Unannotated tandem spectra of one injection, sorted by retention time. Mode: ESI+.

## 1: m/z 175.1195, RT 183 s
mass/charge: 112.0877 116.0701 130.0947 131.0981 133.0879 157.1140 158.0898 175.1189
abundance: 2 11 12 3 3 5 13 100

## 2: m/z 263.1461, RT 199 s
mass/charge: 102.0627 109.9980 112.0530 132.0760 133.0772 134.0456 136.9273 146.1214 170.0167 203.0532 206.0002 231.1827 242.9671 245.0828
abundance: 4 5 4 100 8 3 5 4 4 7 5 4 3 6

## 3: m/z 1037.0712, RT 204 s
mass/charge: 116.0692 117.0782 170.0294 231.1196 568.1649 759.7175 921.9963 922.0062 923.0095 923.9888 943.9877
abundance: 100 9 5 8 5 7 28 26 8 10 6

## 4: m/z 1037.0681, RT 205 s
mass/charge: 114.8993 116.0697 117.0718 730.2496 921.9982 922.0195 922.2054 922.9512 923.0219 944.0182
abundance: 5 100 9 5 28 42 4 5 6 8

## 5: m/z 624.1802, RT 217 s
mass/charge: 122.0590 151.9866 154.0732 171.0539 173.0776 175.0886 190.0543 327.0737 331.9845 349.9745 362.0730 423.1121 467.7237 580.1970 581.1940 582.2008 583.1942 622.0223
abundance: 15 12 9 9 29 10 10 11 8 11 16 8 8 100 24 28 9 36

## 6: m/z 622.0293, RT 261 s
mass/charge: 381.3453 392.8410 393.9713 410.8460 415.9868 428.8521 446.8666 457.1600 475.9994 486.1356 490.8987 509.2811 522.4430 540.0175 544.7651 545.7910 592.7880 622.0251
abundance: 8 9 13 10 11 12 15 10 10 8 9 11 10 10 9 10 9 100

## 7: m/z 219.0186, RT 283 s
mass/charge: 92.9766 100.9907 101.9839 110.9775 119.9922 128.9862 137.9898 146.9993 156.0018 157.0302 165.0079 169.0068 183.0096 191.0163 198.9314 198.9631 201.0000 219.0184
abundance: 20 15 10 19 14 100 22 59 21 11 26 19 18 23 10 10 12 17

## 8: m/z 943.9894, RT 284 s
mass/charge: 135.0047 744.4628 899.7202 943.9848
abundance: 11 7 9 100

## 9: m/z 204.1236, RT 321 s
mass/charge: 94.9996 100.0788 114.9957 124.0415 128.0206 128.9865 133.0127 134.9417 138.9701 142.9880 145.0488 156.0261 165.9686 166.9659 175.9702 177.0135 188.0950 204.1227
abundance: 7 5 7 9 8 6 9 6 5 7 29 5 5 5 5 5 5 100

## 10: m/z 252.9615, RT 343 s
mass/charge: 156.9636 158.9354 162.9769 167.9951 194.9013 198.9301 199.9335 200.9086 206.9983 214.9218 215.0758 216.9413 217.9387 218.9385 230.9386 234.9496 235.9472 236.9520
abundance: 9 11 11 15 10 61 10 12 10 15 10 95 11 11 11 100 12 22

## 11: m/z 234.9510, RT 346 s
mass/charge: 98.9538 132.9426 149.9798 152.9564 156.9790 158.9272 168.9848 178.9288 180.9160 181.9161 186.9208 194.9029 198.9315 199.9326 216.9392 217.9377 218.9402 234.9499
abundance: 11 17 9 13 11 14 12 12 14 10 9 9 64 13 56 15 12 100

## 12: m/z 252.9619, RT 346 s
mass/charge: 140.0006 156.9746 173.9217 192.9740 198.9285 199.9257 208.9209 209.9377 212.9152 214.9180 216.9404 217.9381 218.9418 229.0272 231.9306 234.9513 236.9511 252.9595
abundance: 8 9 7 7 60 12 7 12 12 13 77 15 12 7 8 100 10 17

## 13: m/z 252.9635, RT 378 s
mass/charge: 138.9634 140.9149 156.0237 163.9109 197.9995 198.9294 200.9269 204.9438 212.9230 214.9094 216.9404 217.9440 218.9455 230.9300 234.9519 235.9538 236.9458 237.9667
abundance: 9 11 7 8 9 46 8 8 15 10 97 17 14 16 100 10 17 11

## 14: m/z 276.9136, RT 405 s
mass/charge: 134.9440 152.9518 162.9382 180.9462 181.9436 182.9336 194.9020 195.9112 198.9318 214.9096 216.9419 216.9787 217.9413 234.9513 235.9559 236.9449 239.9440 239.9660
abundance: 16 20 10 20 11 9 9 12 56 13 51 10 11 100 10 11 17 14

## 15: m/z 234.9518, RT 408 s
mass/charge: 82.1067 97.9596 140.9211 141.0077 158.9339 166.9361 168.9257 178.9207 180.9201 180.9716 196.9394 198.9313 200.9312 212.9209 214.9188 216.9418 230.9273 234.9523
abundance: 9 9 9 12 9 9 14 22 26 9 13 100 9 11 11 70 11 66

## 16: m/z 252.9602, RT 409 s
mass/charge: 121.9933 138.9599 146.9183 185.9965 194.9046 198.9303 199.9307 200.9256 205.9142 214.9197 216.9412 217.9347 218.9306 230.9322 232.9268 234.9507 236.9456 252.9585
abundance: 12 8 8 10 10 50 13 10 12 11 69 10 11 8 8 100 9 24

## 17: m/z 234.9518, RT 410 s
mass/charge: 77.9928 136.9206 153.9598 166.9581 168.9241 176.9451 178.9165 180.9158 198.9294 199.9300 200.9165 200.9479 208.9293 214.9702 216.9405 217.9329 218.9359 234.9537
abundance: 7 8 8 9 7 9 8 8 100 17 9 13 11 7 61 12 9 45

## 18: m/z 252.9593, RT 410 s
mass/charge: 140.0027 154.9570 155.9206 158.9320 180.9207 198.9305 203.9164 213.9182 216.9402 217.9455 218.9403 221.9274 223.9232 234.9519 235.9515 236.9453 240.9326 252.9607
abundance: 9 11 9 9 8 54 9 11 45 14 9 12 10 100 11 15 12 19

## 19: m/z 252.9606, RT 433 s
mass/charge: 132.1246 164.9638 168.9763 173.9378 180.9143 182.9209 198.9295 199.9264 212.9196 214.9144 216.9397 217.9379 218.9438 226.9455 230.9348 234.9491 235.9509 242.9299
abundance: 8 7 9 8 14 13 62 17 17 8 71 14 8 7 8 100 13 8

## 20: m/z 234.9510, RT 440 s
mass/charge: 143.9499 155.9211 168.9314 168.9943 195.9028 198.9300 200.9320 200.9604 201.9578 204.9381 208.9266 212.9155 214.9636 216.9390 217.9362 221.9282 222.9477 234.9517
abundance: 7 9 12 8 8 51 11 9 7 7 14 8 8 76 8 10 9 100

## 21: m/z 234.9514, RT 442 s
mass/charge: 136.9532 140.9156 152.9496 160.9039 180.9209 188.9607 193.9478 198.9296 199.9311 203.9211 208.9258 213.9312 214.9163 216.9417 217.9431 218.9401 230.9319 234.9507
abundance: 9 7 10 8 15 7 8 100 8 10 9 9 8 47 8 11 11 51

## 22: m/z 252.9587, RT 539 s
mass/charge: 140.9208 163.9645 176.9019 185.8988 194.9079 198.9317 199.9285 200.9199 203.9183 208.9296 214.9212 216.9405 218.9436 227.2645 229.9064 234.9493 236.9460 252.9627
abundance: 10 14 9 11 11 74 10 10 14 12 9 68 13 11 10 100 21 32

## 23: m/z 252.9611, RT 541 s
mass/charge: 138.9598 154.9487 163.9643 183.9146 198.9293 199.9338 200.9305 208.9402 214.9212 216.9400 217.9327 218.9413 222.9308 230.9358 232.9319 234.9507 235.9582 236.9443
abundance: 9 7 9 9 63 14 8 11 7 73 10 11 7 11 9 100 18 16

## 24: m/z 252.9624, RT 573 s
mass/charge: 154.9602 158.9224 163.9608 164.9812 176.9357 180.9194 198.9304 199.9321 200.9326 203.9100 214.9151 216.9401 217.9388 230.9338 232.9291 234.9512 236.9457 238.9226
abundance: 7 12 10 9 7 11 95 16 17 14 26 68 9 14 8 100 11 8

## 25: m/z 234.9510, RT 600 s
mass/charge: 140.9177 155.9396 158.9294 178.9279 180.9216 182.9318 183.9550 191.9391 194.9107 194.9562 198.9299 199.9309 200.9392 204.9071 208.9191 214.9205 216.9404 234.9502
abundance: 10 12 10 10 10 11 14 14 11 11 100 13 17 13 14 14 69 85

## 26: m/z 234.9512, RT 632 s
mass/charge: 140.9130 158.9263 176.9004 177.9187 178.9165 179.9273 180.9152 185.9101 195.9127 196.9415 198.9300 199.9315 200.9249 200.9424 208.9227 216.9420 218.9426 234.9514
abundance: 10 16 11 17 12 11 12 16 15 21 79 10 10 14 12 73 10 100

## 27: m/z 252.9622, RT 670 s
mass/charge: 137.0416 156.9725 163.9583 164.9384 180.9196 183.0067 198.9298 199.9302 208.9312 212.9082 214.9176 216.9420 217.9416 218.9378 221.9284 232.9346 234.9526 239.9386
abundance: 9 9 12 7 9 10 86 22 10 8 33 63 13 12 25 15 100 12

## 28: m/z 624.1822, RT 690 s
mass/charge: 122.0582 137.0493 173.0773 175.0907 175.1253 241.0284 254.1393 331.9561 352.9643 362.0841 475.9951 520.0475 539.9906 540.5703 580.1976 581.2004 582.1892 622.0143
abundance: 34 14 33 19 10 12 14 9 13 12 10 13 12 10 100 30 27 59

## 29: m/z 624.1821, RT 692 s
mass/charge: 122.0588 173.0756 175.0891 185.1868 188.0315 219.0977 220.9990 309.0465 362.0776 455.9775 514.0852 540.0073 557.9966 580.1915 581.1934 582.1956 583.1949 622.0275
abundance: 23 17 21 9 11 10 9 11 19 9 10 12 9 100 20 24 12 73

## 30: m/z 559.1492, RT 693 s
mass/charge: 112.0508 129.0968 137.0462 137.0692 159.0266 159.0538 160.0317 239.9919 263.1137 268.0674 291.0703 292.0739 293.0712 406.0669 414.1793 463.0229 528.7916 557.3140
abundance: 10 11 9 10 100 8 10 8 11 8 57 17 10 8 8 8 9 10

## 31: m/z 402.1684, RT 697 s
mass/charge: 102.0390 122.0949 126.0321 140.0728 141.1122 142.1105 144.1193 154.0399 156.0773 171.0611 173.0712 175.0904 198.0523 216.0709 218.0896 358.1828 359.1839 360.1778
abundance: 8 8 8 16 9 8 8 12 8 17 13 40 11 23 10 100 20 10

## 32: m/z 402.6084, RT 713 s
mass/charge: 96.0787 122.0573 122.0933 140.0742 140.1062 141.1079 143.1198 154.0690 155.0695 171.0590 173.0748 175.0907 198.0580 216.0691 218.0833 346.1163 358.1810 359.1757
abundance: 13 9 13 25 17 10 11 12 9 24 25 49 17 30 27 11 100 27

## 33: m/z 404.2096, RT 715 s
mass/charge: 122.0970 126.0366 130.0509 140.1094 143.1211 171.0592 173.0701 175.0913 216.0678 218.0879 220.0989 340.1755 358.1812 359.1830 370.1895 384.1325 385.1326 404.2082
abundance: 14 21 20 31 17 27 17 61 37 16 15 14 100 18 14 17 15 27

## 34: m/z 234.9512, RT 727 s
mass/charge: 97.9930 160.9149 161.9269 161.9572 165.9000 170.9213 170.9646 180.9231 183.9551 187.1480 198.9306 199.9277 205.9421 214.9175 216.9378 218.9389 233.1546 234.9495
abundance: 13 8 8 14 8 11 8 12 8 19 100 21 8 19 29 12 10 73

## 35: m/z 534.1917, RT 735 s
mass/charge: 120.0798 147.0128 160.0459 166.0858 174.0148 176.0340 178.0524 188.0650 204.0347 205.0395 213.0377 222.0401 240.0610 369.1118 370.1143 387.1208 388.1058 391.0916
abundance: 12 8 14 14 8 13 12 10 43 9 8 36 10 100 27 9 6 18

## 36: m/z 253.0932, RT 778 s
mass/charge: 120.0125 122.0280 122.0964 143.1260 144.0479 158.9246 171.0595 175.0821 194.9072 198.9332 209.0466 214.9132 216.9403 217.9377 231.0594 232.9275 234.9530 235.9539
abundance: 10 11 11 9 10 16 9 10 10 26 11 11 78 13 11 11 100 16

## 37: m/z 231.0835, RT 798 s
mass/charge: 116.0705 117.0791 134.9505 140.0039 146.9171 165.9259 165.9615 168.0322 173.0748 173.9340 174.9333 176.9003 182.9412 184.9839 195.0792 196.9367 229.1599 231.0846
abundance: 10 8 8 9 9 8 9 8 18 12 9 9 9 9 8 13 14 100

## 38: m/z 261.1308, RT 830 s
mass/charge: 106.9660 113.0403 173.9697 183.0073 191.9239 200.9298 204.9341 206.0158 208.9241 216.9402 218.9396 226.9274 234.9516 236.9536 244.9338 249.1201 259.0382 261.1325
abundance: 6 6 7 6 6 11 5 5 5 6 7 8 7 6 9 5 5 100

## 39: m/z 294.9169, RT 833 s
mass/charge: 113.0570 140.9169 158.1184 158.9262 161.1233 213.9140 214.9144 229.8582 232.9125 232.9337 238.1695 241.7541 244.1847 257.2386 258.8968 259.8961 260.9002 278.6977
abundance: 50 64 100 68 40 47 99 42 56 45 47 44 47 54 58 51 41 41

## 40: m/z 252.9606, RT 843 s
mass/charge: 145.9510 180.9295 194.0612 198.9285 200.9293 201.9543 208.9211 214.9197 216.9412 218.9437 221.9225 227.9542 232.9236 234.9515 235.9537 236.9417 239.9306 252.9592
abundance: 10 9 9 58 14 9 16 12 61 9 13 13 11 100 12 10 12 17

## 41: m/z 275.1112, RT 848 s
mass/charge: 162.9398 180.9471 195.9085 196.8683 198.9322 199.9357 208.9322 214.9146 216.9408 217.9402 218.9388 234.9531 236.9371 251.9326 252.9602 257.9696 259.9695 275.1149
abundance: 16 20 11 8 97 15 10 10 100 14 16 67 8 8 19 25 11 61

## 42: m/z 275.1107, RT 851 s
mass/charge: 140.9139 152.9592 162.9342 180.9468 194.9069 198.9302 199.9312 216.9425 217.1005 217.9433 218.9440 232.9198 234.9518 235.9500 252.9204 252.9642 257.9666 275.1108
abundance: 4 4 6 5 5 42 6 34 9 7 4 4 34 5 5 7 7 100

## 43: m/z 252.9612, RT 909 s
mass/charge: 144.8939 145.9128 152.0688 154.9515 163.9607 175.9365 182.9545 198.9273 212.9214 214.9178 216.9410 217.9355 221.9269 224.0216 232.9281 234.9498 236.9494 252.9607
abundance: 8 8 9 16 10 8 8 56 20 11 100 19 23 8 9 68 14 14

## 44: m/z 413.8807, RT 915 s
mass/charge: 110.0746 129.1062 157.0659 175.0659 203.0653 207.1485 208.1537 253.0981 271.1652 342.8800 343.9198 348.0825 350.8769 360.1255 375.6671 378.8778 393.8652 413.8843
abundance: 6 9 7 6 10 100 23 6 6 8 6 6 9 7 6 8 7 13

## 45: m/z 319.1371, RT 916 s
mass/charge: 134.9476 194.9023 198.9630 212.9262 214.8802 215.8868 223.9273 224.8819 234.9952 250.0931 251.9057 261.1326 262.1306 263.1298 275.1360 284.0831 299.9088 319.1370
abundance: 1 1 1 1 1 1 1 1 1 1 1 16 2 1 1 1 1 100

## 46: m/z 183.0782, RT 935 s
mass/charge: 88.9492 97.9556 97.9741 104.0263 115.9690 124.9755 127.9399 133.9798 134.9399 136.9469 139.0520 142.9811 143.9501 161.0663 163.0596 163.9543 172.9701 183.0767
abundance: 13 8 12 8 14 30 13 14 13 8 13 14 8 17 9 8 9 100

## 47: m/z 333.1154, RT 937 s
mass/charge: 254.8748 258.8990 261.7711 275.1159 276.9114 282.8951 290.9014 291.8913 293.8790 293.9052 294.9179 301.8333 312.1012 312.9305 313.9020 317.9270 325.2815 333.1146
abundance: 6 7 4 17 7 4 4 4 3 4 7 4 4 5 4 6 4 100

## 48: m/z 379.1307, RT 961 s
mass/charge: 145.0155 159.0370 184.1194 189.0423 209.2094 230.9505 233.0710 272.8804 277.0830 277.1057 278.0984 290.8999 291.1024 327.8796 329.8892 336.8879 361.8824 379.1327
abundance: 10 14 9 12 9 9 19 10 10 10 10 9 13 14 9 9 10 100

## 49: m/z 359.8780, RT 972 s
mass/charge: 254.8772 263.9179 265.8819 267.8533 272.9103 283.8759 290.8979 299.8971 305.1565 318.9054 319.3727 324.6760 325.8664 329.8977 330.8843 340.8687 343.8727 350.8533
abundance: 39 63 37 38 39 38 43 52 100 43 40 40 58 39 44 44 41 37

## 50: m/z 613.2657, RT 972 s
mass/charge: 160.1004 218.0306 220.1286 308.1033 437.2346 438.2386 439.2476 470.6869 501.4873 508.2637 527.4630 538.4179 543.4532 560.4722 563.7908 573.0190 574.5237 613.2689
abundance: 6 6 6 6 100 31 8 6 7 11 6 7 6 6 6 6 7 47

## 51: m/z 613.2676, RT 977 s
mass/charge: 437.2356 438.2408 439.2396 613.2676
abundance: 100 22 5 26

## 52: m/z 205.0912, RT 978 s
mass/charge: 138.9581 139.0540 145.0119 145.0309 152.9280 154.9556 156.0389 156.9691 161.0690 163.0266 164.9719 166.9639 173.9348 174.9410 183.0797 184.9707 193.9579 205.0918
abundance: 8 16 10 8 8 7 7 8 9 11 10 21 19 7 12 21 14 100

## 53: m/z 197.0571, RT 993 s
mass/charge: 104.0264 133.0338 138.0689 138.9613 139.0472 146.0382 156.9653 157.0511 157.9606 159.0498 161.0500 163.9619 166.9512 168.0556 174.9781 179.9914 195.0896 197.0574
abundance: 9 9 14 26 14 15 29 8 13 17 9 9 11 57 13 19 12 100

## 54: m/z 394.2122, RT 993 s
mass/charge: 104.9836 115.0062 145.0170 189.0410 203.0576 233.0725 247.0859 251.0784 277.1092 284.8712 291.1134 311.2375 335.1101 346.8732 377.9028 379.0980 391.4390 394.2145
abundance: 17 36 17 22 53 43 18 20 29 24 26 19 29 24 56 19 17 100

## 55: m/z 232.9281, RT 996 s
mass/charge: 86.1009 145.9557 155.9260 167.1002 176.9000 183.9571 185.9095 189.9374 198.9288 200.9472 204.9325 212.9489 214.9219 216.0400 216.9393 222.9206 230.9284 232.9308
abundance: 33 35 32 35 50 34 34 34 98 39 46 37 54 33 100 31 33 48

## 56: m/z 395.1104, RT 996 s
mass/charge: 115.0059 145.0187 159.0342 163.0256 167.8824 177.0472 189.0439 203.0630 233.0643 234.0819 247.0832 265.0978 329.8862 335.1070 341.1116 377.8934 393.1087 393.2063
abundance: 11 6 9 6 5 6 11 12 10 5 10 9 5 7 9 8 100 23

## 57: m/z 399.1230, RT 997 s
mass/charge: 151.0385 165.0483 207.0435 239.0890 264.9102 291.8901 296.8646 301.1426 302.1707 302.6707 313.8316 318.8799 329.8894 340.9444 341.1180 342.1222 397.1034 399.1253
abundance: 8 7 8 8 9 9 8 8 10 9 7 9 11 7 100 14 14 69

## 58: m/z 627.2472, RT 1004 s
mass/charge: 169.1081 195.1204 210.0641 393.2121 440.0734 451.2145 452.2186 454.7983 480.9289 507.8015 534.0576 545.9440 556.5206 556.9803 587.2971 621.7738 624.3393 627.2469
abundance: 9 6 6 17 6 100 18 6 7 6 6 6 6 6 6 6 6 27

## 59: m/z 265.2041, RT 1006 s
mass/charge: 112.1149 159.1205 161.1252 171.1140 187.1492 198.1569 205.1697 206.1757 207.1632 214.1688 234.9501 235.1744 236.1729 244.1790 244.9391 245.1816 256.1928 265.2029
abundance: 6 5 7 5 6 15 5 12 26 12 5 53 5 38 7 11 7 100

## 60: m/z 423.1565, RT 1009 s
mass/charge: 145.0200 159.0311 189.0464 207.0634 221.1120 233.0705 247.0871 251.9109 277.0950 290.8873 318.8846 319.8474 321.1195 349.8522 359.8336 360.8463 420.0349 423.1589
abundance: 8 9 12 11 7 20 18 9 22 9 7 8 7 7 7 9 7 100

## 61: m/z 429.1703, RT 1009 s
mass/charge: 239.0847 243.1234 260.9100 296.0862 304.9361 321.3855 322.1876 330.2051 347.3023 370.1895 376.8615 383.0675 395.3549 397.4607 419.8719 425.1433 427.1513 429.1721
abundance: 10 8 8 7 7 10 7 7 7 7 7 9 7 7 13 8 11 100

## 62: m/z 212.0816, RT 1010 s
mass/charge: 115.9706 118.9385 124.9743 126.0454 130.0495 133.9818 134.9427 139.0516 142.9871 161.0642 181.0694 183.0772 184.9620 189.0385 193.9451 194.9102 200.9490 212.0818
abundance: 12 7 12 9 7 12 8 12 9 8 7 32 9 17 7 10 8 100

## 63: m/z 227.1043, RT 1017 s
mass/charge: 145.0177 145.9366 155.9201 156.9739 157.9289 164.9227 166.9580 168.9532 175.9606 183.9334 184.9706 189.0392 191.9375 200.9491 205.0931 207.9874 208.9795 227.1059
abundance: 10 8 17 13 8 8 13 10 8 12 27 13 16 8 10 16 9 100

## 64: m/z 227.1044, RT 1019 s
mass/charge: 132.0699 138.9570 145.0166 146.9183 155.9200 161.0641 166.9583 167.9497 179.9221 182.9379 183.0762 184.9664 191.9371 192.9552 200.9366 205.0931 207.9843 227.1053
abundance: 6 7 7 6 12 11 21 6 6 12 10 25 6 10 6 12 7 100

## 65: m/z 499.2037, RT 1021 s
mass/charge: 189.0483 207.0588 233.0705 259.0690 277.0917 286.8510 321.1248 366.1642 370.3880 374.4162 392.8287 405.2744 409.1715 410.1899 443.9439 453.1971 454.1962 455.1922
abundance: 19 11 25 14 13 11 18 10 10 10 10 10 21 10 10 100 18 18

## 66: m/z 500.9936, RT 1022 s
mass/charge: 233.0689 238.1018 272.0632 277.0923 303.1084 321.1189 365.1277 365.1521 387.8521 409.1718 410.1711 422.0045 437.2296 438.8024 453.2015 454.2050 459.2050 466.8126
abundance: 21 9 8 10 19 11 12 9 8 12 10 8 26 8 100 31 13 9

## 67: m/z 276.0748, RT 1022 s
mass/charge: 180.9424 194.9150 198.9301 199.9289 200.9288 214.9162 216.9399 230.9253 234.9530 236.9516 239.9537 242.9578 252.9587 257.9680 258.9572 258.9811 265.1041 276.0786
abundance: 11 16 100 12 12 11 92 12 93 13 26 11 31 51 15 12 11 51

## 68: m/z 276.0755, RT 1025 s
mass/charge: 125.9776 180.9471 180.9750 198.9303 212.9180 216.9421 218.9345 233.8995 234.9523 235.9511 236.9537 239.9519 252.9632 257.9680 260.9803 265.1203 269.7956 276.0770
abundance: 7 33 10 63 9 61 9 10 100 15 10 8 20 27 8 8 8 11

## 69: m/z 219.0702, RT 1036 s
mass/charge: 95.0281 115.0083 117.0341 118.0357 126.0472 134.9410 139.0499 139.0828 145.0184 159.0521 161.0646 168.0529 169.0532 181.0592 182.9400 190.0669 207.0556 219.0710
abundance: 5 6 8 4 8 6 9 4 4 8 11 8 5 19 6 31 8 100

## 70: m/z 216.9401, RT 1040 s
mass/charge: 139.0540 146.0403 147.0013 147.0434 155.0509 159.0477 163.0270 164.9275 165.9279 168.0545 173.9330 181.0648 183.9559 190.0673 191.9484 191.9841 198.9325 202.9395
abundance: 14 28 11 11 16 28 13 19 11 73 10 52 10 100 10 10 15 17

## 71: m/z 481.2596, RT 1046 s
mass/charge: 114.0358 185.1000 235.1268 313.3070 362.9575 382.3720 382.4217 386.9053 393.4622 396.9528 409.1099 413.9170 421.1733 435.7639 437.1760 439.7487 477.4914 481.2606
abundance: 6 6 5 7 6 6 6 5 6 5 6 6 6 6 5 6 6 100

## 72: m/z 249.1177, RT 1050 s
mass/charge: 100.9952 136.9535 145.0181 145.0495 164.9301 171.9380 173.9295 182.9430 189.0447 193.9536 203.9152 205.9398 212.9109 214.9476 227.1129 230.9351 233.0672 249.1184
abundance: 5 6 19 6 9 6 6 5 6 6 6 6 8 6 6 5 6 100

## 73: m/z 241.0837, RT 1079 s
mass/charge: 115.0052 126.0426 139.0524 145.0142 146.0466 161.0613 163.0300 168.0531 181.0646 181.9087 183.0777 190.0667 203.0750 212.0813 218.0765 218.9490 233.0787 241.0841
abundance: 5 6 19 7 7 15 6 7 11 8 8 14 27 31 11 6 6 100

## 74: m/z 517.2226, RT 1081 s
mass/charge: 274.0936 290.1819 400.7726 402.8340 410.8607 411.8607 417.0979 427.4909 432.7601 448.5131 451.2075 457.8148 468.4958 469.4538 479.9879 488.8264 498.4792 517.2192
abundance: 8 8 8 8 8 8 9 8 9 9 8 10 8 8 9 8 8 100

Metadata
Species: Homo sapiens
MS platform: maXis
Study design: Metabolomics of human cystic fibrosis lung tissue samples analysed by mass spectrometry.
This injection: material: lung tissue; clinical group: cystic fibrosis; method: maXis instrument
Title: CysticFibrosis LungTissue
